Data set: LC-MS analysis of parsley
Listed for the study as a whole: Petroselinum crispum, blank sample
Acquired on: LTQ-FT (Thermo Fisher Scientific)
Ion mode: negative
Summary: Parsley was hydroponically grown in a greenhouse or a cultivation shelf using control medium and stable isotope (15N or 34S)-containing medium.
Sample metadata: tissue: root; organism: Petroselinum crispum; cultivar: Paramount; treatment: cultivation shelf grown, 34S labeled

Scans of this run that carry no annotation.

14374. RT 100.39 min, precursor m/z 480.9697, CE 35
1. 168.9726|46
2. 218.9742|23
3. 281.1111|100
4. 331.1348|64
5. 434.4071|45
6. 435.3727|15
7. 436.2350|14
8. 449.3943|16
9. 463.3842|26
10. 479.3509|9

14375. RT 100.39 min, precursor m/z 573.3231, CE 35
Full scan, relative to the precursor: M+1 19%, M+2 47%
1. 519.4380|100
2. 528.5863|5
3. 529.4164|5
4. 537.5765|2
5. 554.6179|4
6. 555.3627|7

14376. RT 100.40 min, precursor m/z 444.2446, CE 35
1. 351.3482|11
2. 369.2754|100
3. 370.4084|11
4. 387.3841|70
5. 399.4823|35
6. 400.3764|24
7. 407.4929|7
8. 408.4588|15
9. 425.4013|21
10. 426.1837|10

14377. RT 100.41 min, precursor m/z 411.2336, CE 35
1. 237.2117|7
2. 281.1101|11
3. 327.3156|7
4. 339.3038|100
5. 355.3384|8
6. 357.3565|20
7. 365.1472|13
8. 367.2923|37
9. 391.3844|24
10. 392.7299|49

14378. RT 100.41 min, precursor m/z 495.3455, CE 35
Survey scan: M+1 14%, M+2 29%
1. 339.2849|4
2. 421.3748|5
3. 431.0311|100
4. 433.4659|9
5. 449.2904|4
6. 451.4752|12
7. 476.6928|5
8. 477.4461|24
9. 479.5490|6
10. 480.3811|8

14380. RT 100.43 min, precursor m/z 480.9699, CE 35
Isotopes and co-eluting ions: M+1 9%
1. 169.0715|38
2. 218.9951|33
3. 281.1348|100
4. 331.2607|90
5. 418.6945|10
6. 434.5095|56
7. 449.3768|19
8. 453.4751|10
9. 462.7573|14
10. 463.5560|22

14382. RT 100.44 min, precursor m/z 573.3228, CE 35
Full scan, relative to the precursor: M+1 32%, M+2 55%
1. 429.2913|2
2. 519.5334|100
3. 528.8597|4
4. 529.5290|4
5. 537.2435|3
6. 554.7574|4
7. 555.4526|7

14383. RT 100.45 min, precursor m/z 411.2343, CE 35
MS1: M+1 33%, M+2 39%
1. 281.3419|10
2. 339.2894|100
3. 357.2590|23
4. 365.2902|10
5. 367.3299|79
6. 390.4014|21
7. 391.3713|18
8. 392.2928|34
9. 393.4207|85
10. 395.3042|21

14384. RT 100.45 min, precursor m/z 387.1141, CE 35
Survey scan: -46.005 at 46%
1. 134.9429|3
2. 219.2035|3
3. 295.2508|5
4. 341.1809|55
5. 343.3542|6
6. 355.3991|3
7. 359.2247|4
8. 369.4171|33
9. 371.3174|100
10. 372.3223|12

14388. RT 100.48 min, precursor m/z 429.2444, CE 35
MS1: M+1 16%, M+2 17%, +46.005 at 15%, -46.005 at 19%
1. 281.2565|15
2. 339.3942|43
3. 341.3900|34
4. 343.1413|13
5. 367.7025|11
6. 369.2922|14
7. 383.0831|16
8. 385.1852|34
9. 401.0660|12
10. 411.3901|100

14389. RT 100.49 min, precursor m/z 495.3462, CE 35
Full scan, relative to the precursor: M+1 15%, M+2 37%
1. 431.0612|100
2. 451.3418|4
3. 457.4005|2
4. 459.2552|2
5. 467.4632|2
6. 477.5547|19
7. 478.4302|5
8. 479.3705|14
9. 480.1113|6

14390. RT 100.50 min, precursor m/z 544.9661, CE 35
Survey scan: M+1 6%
1. 269.1121|3
2. 481.1617|9
3. 482.1220|100
4. 485.3230|3
5. 491.4344|5
6. 500.3546|13
7. 501.3991|7
8. 502.3243|10
9. 527.4256|12
10. 528.4995|5

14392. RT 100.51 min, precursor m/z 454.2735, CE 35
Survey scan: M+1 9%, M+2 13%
1. 408.3294|100
2. 436.2498|3

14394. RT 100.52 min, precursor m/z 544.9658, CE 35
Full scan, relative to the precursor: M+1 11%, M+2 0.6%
1. 474.4202|4
2. 481.0795|19
3. 482.0473|100
4. 491.5594|7
5. 500.2806|4
6. 501.3462|11
7. 502.4148|10
8. 516.0256|4
9. 527.4128|7
10. 528.5079|6

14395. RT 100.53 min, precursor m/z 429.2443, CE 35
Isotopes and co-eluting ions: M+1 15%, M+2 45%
1. 265.2176|17
2. 329.9599|15
3. 339.2829|45
4. 357.3936|25
5. 382.7851|15
6. 387.6602|15
7. 399.4149|18
8. 410.2727|52
9. 411.2835|100
10. 413.2248|42

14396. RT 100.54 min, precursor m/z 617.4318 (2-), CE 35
1. 220.1898|15
2. 295.2046|30
3. 336.3687|40
4. 337.2298|17
5. 350.4194|88
6. 380.4836|10
7. 407.2739|35
8. 408.3698|100
9. 429.3405|79
10. 599.3961|20

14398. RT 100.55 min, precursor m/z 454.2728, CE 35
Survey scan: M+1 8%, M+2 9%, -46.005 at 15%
1. 407.3532|11
2. 408.3477|100
3. 435.7599|3
4. 436.4108|3

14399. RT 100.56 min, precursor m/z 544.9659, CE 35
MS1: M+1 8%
1. 481.1143|10
2. 482.0496|100
3. 491.4374|4
4. 500.3729|6
5. 501.4297|9
6. 502.3744|6
7. 516.2900|2
8. 517.5611|4
9. 527.3793|12
10. 528.4141|3

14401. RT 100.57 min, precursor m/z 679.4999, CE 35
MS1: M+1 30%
1. 271.2882|100
2. 435.1853|7
3. 540.8705|6
4. 587.6398|6
5. 598.2299|10
6. 617.8638|6
7. 633.1169|9
8. 635.4713|19
9. 643.5045|10
10. 661.4255|21

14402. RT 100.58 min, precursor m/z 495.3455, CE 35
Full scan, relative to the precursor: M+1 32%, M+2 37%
1. 313.2916|3
2. 431.0681|100
3. 451.4617|5
4. 463.1432|2
5. 475.9435|3
6. 477.3217|20
7. 478.3292|6
8. 479.4035|2
9. 480.4162|7

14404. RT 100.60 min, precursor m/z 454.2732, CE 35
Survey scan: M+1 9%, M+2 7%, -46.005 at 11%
1. 407.4515|9
2. 408.4164|100
3. 436.1120|4

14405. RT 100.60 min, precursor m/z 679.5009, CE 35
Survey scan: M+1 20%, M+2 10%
1. 225.2042|54
2. 356.4050|39
3. 533.2880|40
4. 592.0079|38
5. 595.4092|36
6. 617.5602|63
7. 633.4262|42
8. 635.1712|100
9. 647.6148|44
10. 661.4555|87

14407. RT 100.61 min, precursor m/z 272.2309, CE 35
1. 225.2160|43
2. 226.2131|100
3. 254.3292|4

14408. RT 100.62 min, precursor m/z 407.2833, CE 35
1. 325.3242|3
2. 389.3624|100

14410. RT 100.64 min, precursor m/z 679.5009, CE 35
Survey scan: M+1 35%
1. 271.3391|100
2. 276.1049|4
3. 339.3286|5
4. 607.3091|5
5. 633.3359|14
6. 635.2971|29
7. 636.1629|5
8. 643.6584|5
9. 661.2042|11
10. 662.0869|8

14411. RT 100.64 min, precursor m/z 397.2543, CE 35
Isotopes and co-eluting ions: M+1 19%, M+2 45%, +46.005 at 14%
1. 335.2879|22
2. 343.2902|91
3. 351.3611|54
4. 353.0070|74
5. 353.8166|24
6. 359.3050|23
7. 361.1927|19
8. 377.4098|20
9. 379.1744|100
10. 380.1658|27

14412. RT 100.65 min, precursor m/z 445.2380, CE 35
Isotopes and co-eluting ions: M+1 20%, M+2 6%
1. 271.3195|31
2. 291.2672|9
3. 339.3142|8
4. 349.1356|9
5. 381.0488|100
6. 389.4086|9
7. 401.4779|18
8. 426.3175|7
9. 427.3668|12
10. 438.3064|6

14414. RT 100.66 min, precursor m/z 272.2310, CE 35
1. 225.2155|45
2. 226.2358|100
3. 254.2823|4

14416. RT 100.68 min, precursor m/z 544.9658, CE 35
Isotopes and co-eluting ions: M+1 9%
1. 481.0668|100

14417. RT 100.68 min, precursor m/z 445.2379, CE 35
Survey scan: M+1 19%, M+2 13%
1. 271.2533|8
2. 380.9987|100
3. 388.4210|4
4. 389.4006|9
5. 390.4229|5
6. 401.3369|11
7. 407.3225|6
8. 408.3692|12
9. 409.3914|5
10. 427.4271|8

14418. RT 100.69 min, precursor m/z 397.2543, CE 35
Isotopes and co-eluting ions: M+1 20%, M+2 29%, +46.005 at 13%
1. 252.0559|12
2. 325.2990|61
3. 338.1535|12
4. 339.3847|16
5. 343.4021|100
6. 351.4171|61
7. 353.1362|81
8. 354.6698|30
9. 361.0256|14
10. 377.3258|33

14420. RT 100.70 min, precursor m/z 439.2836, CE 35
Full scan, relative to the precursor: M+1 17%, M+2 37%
1. 259.0072|10
2. 311.2460|28
3. 325.1758|16
4. 327.4059|16
5. 379.3492|16
6. 393.1770|27
7. 395.4011|51
8. 403.3160|16
9. 411.4181|18
10. 421.4473|100

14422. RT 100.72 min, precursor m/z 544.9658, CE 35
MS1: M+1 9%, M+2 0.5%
1. 481.0401|100

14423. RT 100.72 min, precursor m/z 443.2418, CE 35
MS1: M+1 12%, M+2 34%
1. 182.8934|13
2. 353.3905|40
3. 387.4483|92
4. 388.4795|14
5. 396.7612|15
6. 398.4321|21
7. 399.4178|48
8. 406.8490|24
9. 407.5023|100
10. 425.2216|65

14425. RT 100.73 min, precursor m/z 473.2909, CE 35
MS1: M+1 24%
1. 159.9904|8
2. 174.9871|27
3. 297.2267|2
4. 373.3798|17
5. 429.5209|10
6. 441.3469|100
7. 442.4140|3
8. 455.2703|2

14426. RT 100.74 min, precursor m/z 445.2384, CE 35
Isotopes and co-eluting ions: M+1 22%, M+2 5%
1. 271.2430|7
2. 353.0813|9
3. 381.1125|100
4. 383.2563|17
5. 387.4762|7
6. 400.7213|10
7. 408.4481|12
8. 426.3481|10
9. 427.1253|14
10. 438.1249|6

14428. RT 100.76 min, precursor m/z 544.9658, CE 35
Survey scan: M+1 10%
1. 481.0451|100

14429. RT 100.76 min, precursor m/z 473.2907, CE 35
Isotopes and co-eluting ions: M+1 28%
1. 159.9188|8
2. 174.9492|28
3. 193.0363|2
4. 297.3697|2
5. 373.4329|19
6. 441.3470|100
7. 442.3855|2

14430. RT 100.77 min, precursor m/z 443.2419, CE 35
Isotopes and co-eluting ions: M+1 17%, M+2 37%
1. 293.0124|19
2. 353.3466|32
3. 369.4205|21
4. 387.4006|96
5. 389.3513|43
6. 398.2818|28
7. 400.7062|22
8. 407.4838|100
9. 424.6684|41
10. 425.4184|37

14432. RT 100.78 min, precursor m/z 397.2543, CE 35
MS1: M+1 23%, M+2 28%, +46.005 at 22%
1. 270.8706|28
2. 325.2593|86
3. 335.1400|36
4. 343.3087|100
5. 351.3414|39
6. 353.1879|36
7. 360.1883|24
8. 361.0446|27
9. 377.2356|36
10. 378.8770|20

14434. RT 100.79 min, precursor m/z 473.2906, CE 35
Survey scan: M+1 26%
1. 159.9617|8
2. 175.0563|27
3. 192.9713|2
4. 373.4315|16
5. 429.5050|18
6. 441.3528|100
7. 442.3549|2

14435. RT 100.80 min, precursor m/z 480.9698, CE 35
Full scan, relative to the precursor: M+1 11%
1. 168.9537|33
2. 218.9417|24
3. 230.9626|5
4. 280.9967|100
5. 282.0590|4
6. 331.0960|64
7. 393.4763|4
8. 434.5107|9
9. 437.3414|4
10. 463.5242|9

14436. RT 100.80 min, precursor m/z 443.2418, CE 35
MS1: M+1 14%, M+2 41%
1. 259.2364|14
2. 276.9002|12
3. 353.3659|34
4. 387.4096|100
5. 389.3945|31
6. 398.4655|22
7. 399.3197|35
8. 407.4366|64
9. 425.3882|47
10. 427.3693|14

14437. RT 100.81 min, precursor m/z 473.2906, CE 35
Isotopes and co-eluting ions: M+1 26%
1. 160.0232|7
2. 174.9784|33
3. 176.1113|4
4. 373.3757|17
5. 374.3827|5
6. 429.4372|18
7. 430.5042|8
8. 441.3751|100
9. 442.3578|33
10. 455.3453|2

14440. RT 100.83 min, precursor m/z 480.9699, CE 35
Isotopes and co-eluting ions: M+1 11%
1. 168.9976|43
2. 218.9978|27
3. 231.0387|5
4. 281.1006|100
5. 331.0518|61
6. 332.1562|3
7. 434.4241|14
8. 437.2277|6
9. 449.3121|5
10. 463.3662|11

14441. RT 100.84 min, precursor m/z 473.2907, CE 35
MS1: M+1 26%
1. 160.0330|7
2. 175.0239|32
3. 176.0654|3
4. 373.4282|16
5. 429.4833|22
6. 430.4606|8
7. 441.3726|100
8. 442.3937|30
9. 455.3817|2

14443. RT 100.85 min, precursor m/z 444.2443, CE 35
1. 351.3878|42
2. 369.4384|100
3. 381.9480|9
4. 387.2887|35
5. 388.4353|21
6. 397.8067|8
7. 408.3134|11
8. 417.3460|10
9. 425.7739|40
10. 429.2162|9

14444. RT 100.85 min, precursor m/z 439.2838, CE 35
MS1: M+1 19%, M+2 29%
1. 257.2125|10
2. 331.0598|11
3. 349.1350|13
4. 365.4420|11
5. 367.3178|11
6. 393.0057|36
7. 395.3597|47
8. 411.3882|11
9. 421.4353|100
10. 422.2866|18

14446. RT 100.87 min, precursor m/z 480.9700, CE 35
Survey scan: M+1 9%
1. 168.9916|36
2. 218.9759|27
3. 231.0213|5
4. 281.0771|100
5. 331.0264|61
6. 408.4651|4
7. 434.2939|13
8. 437.3590|4
9. 449.3219|6
10. 463.4276|7

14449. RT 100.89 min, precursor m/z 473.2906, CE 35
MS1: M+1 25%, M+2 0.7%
1. 159.9250|7
2. 175.0735|32
3. 176.0568|3
4. 373.3575|18
5. 374.4310|7
6. 411.3874|2
7. 429.4361|46
8. 430.4419|16
9. 441.3969|100
10. 442.3812|39

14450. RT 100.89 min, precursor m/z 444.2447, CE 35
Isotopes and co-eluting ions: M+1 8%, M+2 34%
1. 352.3705|5
2. 369.3531|100
3. 370.3323|24
4. 387.0146|8
5. 399.3413|6
6. 400.2940|5
7. 407.4406|6
8. 408.4325|4
9. 425.3159|6
10. 426.4281|5

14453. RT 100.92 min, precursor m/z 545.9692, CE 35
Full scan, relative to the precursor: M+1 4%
1. 481.2111|20
2. 482.1162|100
3. 491.4103|5
4. 499.2637|3
5. 500.4528|9
6. 501.3881|11
7. 502.4969|7
8. 527.5213|5

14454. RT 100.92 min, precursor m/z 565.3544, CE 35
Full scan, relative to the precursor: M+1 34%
1. 269.0889|72
2. 270.2209|45
3. 271.1754|100
4. 365.1324|42
5. 515.5403|26
6. 519.4448|48
7. 521.4072|79
8. 528.5556|51
9. 533.4927|57
10. 547.5838|79

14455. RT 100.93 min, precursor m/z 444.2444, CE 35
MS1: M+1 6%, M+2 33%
1. 306.8043|4
2. 308.3414|7
3. 351.4061|21
4. 352.3351|4
5. 369.3925|100
6. 370.4562|34
7. 399.7672|5
8. 400.4731|7
9. 407.4478|5
10. 426.4489|5

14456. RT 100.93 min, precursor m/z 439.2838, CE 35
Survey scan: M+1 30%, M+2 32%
1. 269.0546|7
2. 325.1423|6
3. 365.1212|5
4. 377.2713|14
5. 381.1737|7
6. 393.1657|8
7. 395.3043|38
8. 396.4128|6
9. 407.5013|5
10. 421.2829|100

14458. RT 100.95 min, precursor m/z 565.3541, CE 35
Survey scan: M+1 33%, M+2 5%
1. 269.0807|97
2. 270.1812|48
3. 271.0149|58
4. 362.3511|25
5. 433.2225|26
6. 521.6127|58
7. 536.6649|41
8. 537.4866|36
9. 547.4995|100
10. 549.3997|30

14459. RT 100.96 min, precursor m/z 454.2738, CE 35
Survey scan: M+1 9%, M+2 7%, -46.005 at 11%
1. 408.3658|100
2. 435.4839|4
3. 436.2318|5

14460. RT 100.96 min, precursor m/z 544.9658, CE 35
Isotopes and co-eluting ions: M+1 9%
1. 353.3423|2
2. 481.1467|11
3. 482.0499|100
4. 491.3795|3
5. 500.2243|11
6. 501.3839|12
7. 502.3495|4
8. 509.2736|3
9. 513.6666|2
10. 527.4335|9

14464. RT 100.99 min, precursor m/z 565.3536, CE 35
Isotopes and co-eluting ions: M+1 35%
1. 269.0508|95
2. 271.1461|97
3. 393.1125|65
4. 433.1322|51
5. 451.6542|56
6. 481.4052|73
7. 519.4659|100
8. 521.3946|89
9. 529.1348|84
10. 547.3727|59

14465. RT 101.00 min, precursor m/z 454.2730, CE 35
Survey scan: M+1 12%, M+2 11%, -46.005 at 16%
1. 407.3478|21
2. 408.3608|100
3. 435.3531|2
4. 436.1847|3
